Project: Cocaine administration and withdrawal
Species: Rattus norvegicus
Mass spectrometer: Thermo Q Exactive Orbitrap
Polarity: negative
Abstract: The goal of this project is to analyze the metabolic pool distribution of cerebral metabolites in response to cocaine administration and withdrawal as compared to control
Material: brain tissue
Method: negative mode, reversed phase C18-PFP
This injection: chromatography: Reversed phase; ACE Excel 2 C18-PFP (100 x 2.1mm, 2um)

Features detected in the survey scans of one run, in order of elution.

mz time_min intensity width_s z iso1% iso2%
659.7 3.47 1.4e4 3 - - -
861.3 3.47 9.5e3 2 - - -
907.2 3.47 9.4e3 2 1 51 -
961.8 3.47 6.8e3 4 1 62 -
948.6 3.47 6.0e3 3 - - -
873.3 3.47 5.5e3 4 1 51 -
905.3 3.48 1.1e4 2 - - -
129.1 3.48 8.0e3 3 - - -
825.8 3.48 5.2e3 3 - - -
792.1 3.49 2.1e4 2 1 15 -
386.3 3.49 8.3e3 2 - - -
969.6 3.49 8.0e3 5 1 71 -
907.6 3.49 7.2e3 3 - - -
759.8 3.49 6.0e3 3 - - -
938.5 3.49 8.7e3 2 1 49 -
283.2 3.49 6.4e3 10 - - -
759.2 3.50 1.8e4 2 - - -
798.6 3.50 8.3e3 3 - - -
727.2 3.50 7.6e3 5 - - -
872.4 3.50 6.7e3 10 - - -
581.5 3.50 5.4e3 2 - - -
350.2 3.50 5.3e3 2 - - -
328.3 3.51 9.4e3 3 - - -
923.6 3.51 5.2e3 2 - - -
195.1 3.52 1.4e4 3 - - -
799.1 3.52 1.2e4 3 - - -
801.7 3.52 9.2e3 3 1 46 -
323.2 3.52 7.6e3 2 - - -
679.5 3.52 7.3e3 3 - - -
965.2 3.53 3.5e4 2 1 8 -
964.5 3.53 3.2e4 2 - - -
849.4 3.53 3.1e4 2 - - -
372.3 3.53 5.4e3 4 - - -
578.5 3.54 2.6e4 3 - - -
708.6 3.54 1.9e4 5 1 22 -
979.0 3.54 8.2e3 2 - - -
239.0 3.54 6.3e3 4 - - -
654.2 3.54 6.0e3 2 - - -
872.8 3.54 2.0e4 3 - - -
708.5 3.54 1.3e4 5 1 33 -
375.1 3.54 1.2e4 2 - - -
739.0 3.54 5.3e3 2 - - -
377.2 3.55 8.1e3 2 - - -
431.3 3.55 6.0e3 2 - - -
360.1 3.56 7.0e3 2 - - -
159.1 3.57 5.9e3 2 - - -
598.3 3.59 3.6e4 2 1 9 -
997.4 3.59 2.0e4 2 1 85 10
892.0 3.59 1.3e4 2 - - -
755.9 3.59 1.3e4 1 - - -
903.2 3.59 8.9e3 3 - - -
892.9 3.59 1.3e4 2 1 40 21
375.1 3.59 9.1e3 2 1 31 -
473.4 3.62 1.0e4 3 1 28 -
489.4 3.62 8.1e3 2 1 36 -
528.1 3.62 6.5e3 3 1 30 16
457.3 3.62 5.4e3 2 - - -
487.4 3.63 2.0e4 2 1 34 -
865.7 3.63 9.4e3 4 - - -
885.4 3.63 9.1e3 2 1 59 -
858.1 3.63 7.4e3 3 1 48 -
901.4 3.63 6.9e3 3 - - -
794.6 3.64 1.4e4 3 - - -
816.6 3.64 1.3e4 3 - - -
806.0 3.64 1.1e4 4 1 29 19
806.3 3.65 1.6e4 2 1 20 -
428.3 3.65 1.2e4 5 1 37 -
816.3 3.65 1.2e4 2 - - -
996.6 3.65 6.9e3 4 - - -
805.4 3.65 5.7e3 3 1 55 -
957.2 3.66 5.6e3 3 - - -
321.2 3.66 5.3e3 3 1 26 26
984.9 3.67 1.3e4 4 - - -
243.2 3.67 9.9e3 4 1 22 -
916.2 3.67 2.8e4 4 1 13 -
857.3 3.67 1.5e4 5 - - -
927.4 3.67 8.1e3 3 - - -
915.7 3.68 3.4e4 3 1 31 -
898.6 3.68 2.3e4 2 - - -
903.5 3.68 8.4e3 2 1 54 -
685.5 3.68 6.9e3 2 - - -
955.7 3.68 5.7e3 4 - - -
197.2 3.69 6.5e3 2 - - -
405.3 3.70 1.8e4 3 1 25 12
944.9 3.70 1.4e4 4 1 30 -
926.6 3.70 1.1e4 4 - - -
830.8 3.70 9.9e3 3 1 29 -
111.1 3.70 5.6e3 3 - - -
726.7 3.71 2.6e4 2 - - -
969.2 3.71 1.6e4 2 - - -
143.1 3.71 1.5e4 5 - - -
935.2 3.71 5.8e3 3 - - -
325.2 3.71 5.7e3 3 - - -
694.5 3.72 1.5e4 2 - - -
581.2 3.72 1.1e4 3 - - -
345.3 3.72 1.0e4 2 1 23 -
778.1 3.72 9.2e3 4 - - -
430.4 3.72 7.3e3 5 - - -
621.8 3.72 1.7e4 2 - - -
853.0 3.72 1.2e4 2 - - -
